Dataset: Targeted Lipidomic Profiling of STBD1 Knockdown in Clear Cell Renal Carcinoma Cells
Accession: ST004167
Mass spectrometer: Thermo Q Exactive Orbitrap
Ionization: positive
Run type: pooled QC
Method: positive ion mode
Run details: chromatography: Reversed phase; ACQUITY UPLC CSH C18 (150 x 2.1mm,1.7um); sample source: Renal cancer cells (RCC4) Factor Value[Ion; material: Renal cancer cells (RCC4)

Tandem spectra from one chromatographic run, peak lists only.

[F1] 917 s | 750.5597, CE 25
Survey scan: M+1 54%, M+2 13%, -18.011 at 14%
strong (>30%): 88.113
weak (<5%): 77.063 128.049 188.808 600.008

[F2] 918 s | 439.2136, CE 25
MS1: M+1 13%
strong (>30%): 88.113 102.128
medium (5-30%): 97.478 97.485
weak (<5%): 80.667 88.791 113.366 145.328 234.170

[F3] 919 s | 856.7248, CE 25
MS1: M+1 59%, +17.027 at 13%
strong (>30%): 81.071 95.086 214.211 258.251 394.100 411.308 537.490 629.043

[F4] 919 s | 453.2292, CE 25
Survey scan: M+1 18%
strong (>30%): 102.128
medium (5-30%): 97.484
weak (<5%): 92.809 96.233 110.503 222.871

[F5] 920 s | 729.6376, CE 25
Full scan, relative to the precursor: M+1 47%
strong (>30%): 729.637
medium (5-30%): 81.071
weak (<5%): 381.338 520.739

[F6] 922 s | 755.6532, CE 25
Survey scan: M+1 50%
strong (>30%): 755.653
weak (<5%): 81.970 83.961 150.833 184.074 202.809 216.935

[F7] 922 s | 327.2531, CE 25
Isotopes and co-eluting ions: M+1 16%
strong (>30%): 81.071 89.060 95.086 127.112 133.086 207.210 327.252
medium (5-30%): 82.100 83.086 87.056 150.107 170.842 268.919

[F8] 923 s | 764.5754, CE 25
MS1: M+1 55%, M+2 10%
strong (>30%): 102.128
weak (<5%): 89.120 94.083 269.786 472.455 589.443

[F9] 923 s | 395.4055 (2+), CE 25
strong (>30%): 386.892 387.394 395.406
medium (5-30%): 97.479 97.486 337.850 522.596
weak (<5%): 87.469 95.834 230.092 257.309 347.093 595.003 732.736

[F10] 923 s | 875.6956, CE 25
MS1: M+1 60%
strong (>30%): 184.073 223.094 433.329 461.362 617.479 645.500 659.519 673.538 703.548 717.561 829.683
medium (5-30%): 130.856 153.053 158.937 181.047 253.070 349.236 377.268 419.314 447.348 463.304 491.334 505.352 545.455 559.455 631.484 670.918 733.555

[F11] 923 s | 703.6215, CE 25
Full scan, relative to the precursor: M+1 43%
strong (>30%): 703.626
medium (5-30%): 184.073
weak (<5%): 77.072 107.966 110.942 133.087 379.163 602.054

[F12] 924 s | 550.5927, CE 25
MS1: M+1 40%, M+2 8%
strong (>30%): 550.593
weak (<5%): 298.311

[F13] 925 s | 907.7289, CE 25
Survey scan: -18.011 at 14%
strong (>30%): 116.938 147.061 156.199 268.776 431.085 491.174 688.788 797.391 875.888

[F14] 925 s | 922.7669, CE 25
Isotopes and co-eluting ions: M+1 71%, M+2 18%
strong (>30%): 77.933 81.053 82.943 95.086 113.081 197.080 213.775 239.291 259.998 632.558 641.608 845.360

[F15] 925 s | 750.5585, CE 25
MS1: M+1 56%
strong (>30%): 88.113
weak (<5%): 95.861 108.052 114.886 117.957 159.059 198.940 350.659 525.564

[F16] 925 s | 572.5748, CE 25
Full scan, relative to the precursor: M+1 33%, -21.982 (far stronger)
strong (>30%): 572.575
medium (5-30%): 165.010 262.260 428.387

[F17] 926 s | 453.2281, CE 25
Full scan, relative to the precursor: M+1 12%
strong (>30%): 102.128
weak (<5%): 101.395 109.560 186.442 195.271 207.825 240.590 245.934

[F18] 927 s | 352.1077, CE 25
strong (>30%): 102.128
weak (<5%): 80.948 160.935

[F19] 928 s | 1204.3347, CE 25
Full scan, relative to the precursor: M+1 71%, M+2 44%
strong (>30%): 149.045 167.056 225.043 239.095 299.062 355.070 359.029
medium (5-30%): 91.058 221.084 226.044 240.096 241.092 281.051 285.010 295.103 300.062 301.060 341.017 344.976 356.071 357.068 360.029 361.026 415.037 417.035 429.089 430.090 431.087

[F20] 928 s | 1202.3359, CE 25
strong (>30%): 167.056 225.043 239.095 299.062 355.070 359.028 429.089
medium (5-30%): 91.058 149.045 221.085 281.051 285.010 295.103 341.018 344.977 415.037 418.995 503.108
weak (<5%): 227.022 268.978 313.114 324.987 342.997 369.122 373.081 400.985 475.003 489.054

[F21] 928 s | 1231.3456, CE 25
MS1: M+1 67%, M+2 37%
strong (>30%): 97.483
medium (5-30%): 84.673 87.364 97.429 162.494 343.443 470.786 646.265 961.976

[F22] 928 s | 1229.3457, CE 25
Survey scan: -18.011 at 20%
strong (>30%): 82.940 140.074 230.117 324.344 458.435 595.988 685.665

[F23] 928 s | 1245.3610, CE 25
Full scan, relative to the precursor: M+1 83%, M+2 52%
strong (>30%): 189.017 230.131 624.195 807.632 890.498

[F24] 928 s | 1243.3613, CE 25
strong (>30%): 166.136 285.220 374.094 1118.052

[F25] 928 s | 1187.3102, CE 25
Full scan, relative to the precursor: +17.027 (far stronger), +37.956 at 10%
strong (>30%): 91.058 167.056 225.043 239.095 299.062 300.063 355.070 359.029
medium (5-30%): 149.045 168.056 221.084 226.044 240.096 241.092 281.051 285.010 301.060 341.017 344.975 356.071 357.068 360.029 361.026 415.036 417.035 429.089 430.091 431.089

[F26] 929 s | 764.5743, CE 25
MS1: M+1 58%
strong (>30%): 102.128
weak (<5%): 108.102 218.076 311.284

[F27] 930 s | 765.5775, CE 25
strong (>30%): 102.128
medium (5-30%): 103.132
weak (<5%): 180.894 368.098 443.234 474.225 617.123

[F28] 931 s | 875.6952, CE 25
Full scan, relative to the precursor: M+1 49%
strong (>30%): 184.073 419.314 491.335 645.507 703.549
medium (5-30%): 109.102 153.052 202.915 218.980 223.095 256.217 295.116 377.266 391.284 447.307 505.354 551.499 573.484 603.684 617.472 631.487 659.518 673.536 689.527 719.539 829.681

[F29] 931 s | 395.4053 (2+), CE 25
strong (>30%): 386.892 395.406
medium (5-30%): 97.482 123.092 337.849 387.393
weak (<5%): 79.825 80.995 86.639 100.175 100.182 103.163 167.284 168.113 183.556 184.013 230.527 305.562 372.877 467.432

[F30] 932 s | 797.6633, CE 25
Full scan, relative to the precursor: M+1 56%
strong (>30%): 797.663
weak (<5%): 81.071 95.086 95.857 184.074 192.812 215.114 450.111 493.957 517.423 521.462 543.442 547.471 549.475 569.453 596.895

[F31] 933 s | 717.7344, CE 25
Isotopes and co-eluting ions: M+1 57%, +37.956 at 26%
strong (>30%): 125.108 593.635
medium (5-30%): 522.597 674.688 717.733
weak (<5%): 84.081 246.865 471.709 510.472 581.875 607.986

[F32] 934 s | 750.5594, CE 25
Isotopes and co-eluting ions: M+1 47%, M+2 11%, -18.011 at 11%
strong (>30%): 88.113
medium (5-30%): 580.169 580.264
weak (<5%): 177.006 191.884 373.938 425.055

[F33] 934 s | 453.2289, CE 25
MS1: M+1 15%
strong (>30%): 102.128
weak (<5%): 95.086 147.076 369.781

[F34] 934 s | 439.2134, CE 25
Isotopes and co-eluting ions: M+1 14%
strong (>30%): 88.113 102.128
medium (5-30%): 93.965 307.924

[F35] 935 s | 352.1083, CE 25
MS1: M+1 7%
strong (>30%): 102.128
medium (5-30%): 97.483
weak (<5%): 103.193 106.532 112.804 142.426 172.891

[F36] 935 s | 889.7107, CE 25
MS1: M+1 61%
strong (>30%): 447.345 559.469 631.487 717.565 733.548 843.700
medium (5-30%): 83.086 181.084 357.758 433.326 491.332 533.375 537.489 543.346 645.509 673.534 687.561 731.570

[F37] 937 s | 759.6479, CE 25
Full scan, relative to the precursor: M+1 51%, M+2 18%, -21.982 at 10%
strong (>30%): 759.648
medium (5-30%): 184.074 299.064 503.411 509.461
weak (<5%): 83.979 91.058 94.919 95.086 123.117 133.952 194.181 300.060 531.436 545.456

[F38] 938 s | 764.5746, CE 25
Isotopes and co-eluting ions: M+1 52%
strong (>30%): 102.128
weak (<5%): 166.138 197.045 242.109 309.675 395.252 423.917 499.717 508.518

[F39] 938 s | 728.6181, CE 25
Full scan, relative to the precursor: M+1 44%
strong (>30%): 195.100 563.441
medium (5-30%): 83.011 84.906 167.105 181.093 184.896

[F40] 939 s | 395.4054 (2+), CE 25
strong (>30%): 386.892 395.405
medium (5-30%): 97.479 97.485 337.849 358.363 387.394
weak (<5%): 77.530 86.235 123.092 124.889 135.270 181.260 247.566 502.632

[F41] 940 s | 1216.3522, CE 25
strong (>30%): 91.058 167.056 225.043 239.094 299.061 355.070 359.029
medium (5-30%): 149.045 253.109 313.077 319.747 369.083 415.037 429.092 716.993 779.764 779.922 1023.004 1037.314

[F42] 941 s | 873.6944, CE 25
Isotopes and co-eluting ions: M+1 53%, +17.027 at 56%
strong (>30%): 873.695
medium (5-30%): 97.077 184.073 351.232 523.470 545.455 645.483
weak (<5%): 130.944 183.193 227.909 239.236 279.874 423.454 558.719 617.456 623.506 794.470

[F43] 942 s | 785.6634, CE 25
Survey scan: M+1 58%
strong (>30%): 785.663
weak (<5%): 83.087 95.086 109.101 109.880 133.168 184.074 198.089 360.301 375.906 395.713 529.422 535.473 554.493 557.455 762.201

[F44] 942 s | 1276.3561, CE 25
strong (>30%): 167.056 225.043 239.095 299.062 355.070 359.028
medium (5-30%): 91.058 149.045 221.084 227.022 281.051 285.010 295.103 341.018 344.976 415.037 418.995 429.089
weak (<5%): 114.074 209.102 281.141 313.114 342.997 369.122 373.080 400.984 415.119 503.107

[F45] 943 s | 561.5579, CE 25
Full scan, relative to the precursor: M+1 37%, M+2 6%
strong (>30%): 561.558
weak (<5%): 97.480

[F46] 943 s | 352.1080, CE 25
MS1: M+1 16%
strong (>30%): 102.128
weak (<5%): 95.642 97.484 130.949 169.253

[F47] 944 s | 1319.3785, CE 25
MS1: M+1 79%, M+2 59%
strong (>30%): 97.478 97.485
medium (5-30%): 76.480 76.899 79.404 124.722 132.376 144.044 966.235

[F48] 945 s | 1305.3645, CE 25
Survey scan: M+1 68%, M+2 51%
strong (>30%): 86.036 97.118 134.120 229.966 335.405 660.508 670.800 772.787 1241.461 1289.114

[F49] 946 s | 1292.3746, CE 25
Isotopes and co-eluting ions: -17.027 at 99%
strong (>30%): 83.035 89.861 118.078 118.875 291.050 335.204 468.299 485.733 617.058 648.836

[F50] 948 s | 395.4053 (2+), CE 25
strong (>30%): 386.892 395.406
medium (5-30%): 97.479 97.486 387.393 732.744
weak (<5%): 123.092 171.791 202.830 214.476 219.810 298.441 302.500 336.018 337.851 338.352 401.278 522.594 658.377 715.721

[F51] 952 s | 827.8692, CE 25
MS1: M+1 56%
strong (>30%): 306.279 827.876
medium (5-30%): 91.986 522.598
weak (<5%): 95.926 125.140 228.207 324.140 420.846 613.228
